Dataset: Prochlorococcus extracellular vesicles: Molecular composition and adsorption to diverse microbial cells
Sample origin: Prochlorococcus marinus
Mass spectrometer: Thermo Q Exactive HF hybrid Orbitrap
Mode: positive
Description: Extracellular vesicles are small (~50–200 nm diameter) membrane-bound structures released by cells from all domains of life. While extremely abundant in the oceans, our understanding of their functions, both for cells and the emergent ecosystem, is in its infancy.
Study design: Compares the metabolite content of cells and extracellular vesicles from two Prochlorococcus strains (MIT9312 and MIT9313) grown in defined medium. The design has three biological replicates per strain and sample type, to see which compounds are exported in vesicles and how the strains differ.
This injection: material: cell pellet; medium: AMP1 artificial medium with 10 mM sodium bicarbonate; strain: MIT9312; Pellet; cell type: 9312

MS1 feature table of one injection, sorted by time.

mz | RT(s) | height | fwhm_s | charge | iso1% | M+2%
164.082 | 512 | 1.3e5 | 42 | - | - | -
322.066 | 512 | 7.3e4 | 12 | - | - | -
283.037 | 512 | 7.0e4 | 12 | - | - | -
154.072 | 513 | 1.9e5 | 14 | - | - | -
281.040 | 513 | 1.6e5 | 11 | - | - | -
338.998 | 513 | 7.3e4 | 10 | - | - | -
357.928 | 513 | 6.0e4 | 9 | - | - | -
223.094 | 514 | 1.7e5 | 12 | - | - | -
334.043 | 514 | 8.7e4 | 12 | - | - | -
163.030 | 514 | 6.5e4 | 26 | - | - | -
197.078 | 515 | 1.4e5 | 11 | - | - | -
206.104 | 515 | 8.4e4 | 32 | - | - | -
215.065 | 515 | 8.0e4 | 10 | - | - | -
174.039 | 516 | 6.1e5 | 10 | - | - | -
85.040 | 516 | 2.3e5 | 100 | - | - | -
181.059 | 516 | 1.5e5 | 13 | - | - | -
190.013 | 516 | 1.5e5 | 10 | - | - | -
94.546 | 516 | 1.0e5 | 64 | - | - | -
213.109 | 516 | 1.0e5 | 10 | - | - | -
98.061 | 516 | 8.7e4 | 145 | - | - | -
93.022 | 516 | 7.0e4 | 37 | - | - | -
115.050 | 516 | 6.7e4 | 128 | - | - | -
140.057 | 516 | 6.1e4 | 80 | - | - | -
153.041 | 517 | 2.1e5 | 11 | - | - | -
217.894 | 517 | 1.1e5 | 26 | - | - | -
135.030 | 517 | 1.1e5 | 9 | - | - | -
215.897 | 517 | 8.7e4 | 29 | - | - | -
179.962 | 517 | 7.1e4 | 24 | - | - | -
153.054 | 518 | 2.9e5 | 10 | - | - | -
328.000 | 518 | 7.3e4 | 28 | - | - | -
251.029 | 518 | 6.9e4 | 9 | - | - | -
112.062 | 518 | 6.8e4 | 26 | - | - | -
110.035 | 519 | 6.8e4 | 10 | - | - | -
203.043 | 519 | 9.0e4 | 28 | - | - | -
193.083 | 519 | 5.7e4 | 8 | - | - | -
292.023 | 520 | 8.9e4 | 37 | - | - | -
294.885 | 521 | 1.3e5 | 23 | - | - | -
292.888 | 521 | 1.0e5 | 18 | - | - | -
311.068 | 521 | 9.2e4 | 31 | - | - | -
202.959 | 521 | 7.2e4 | 22 | - | - | -
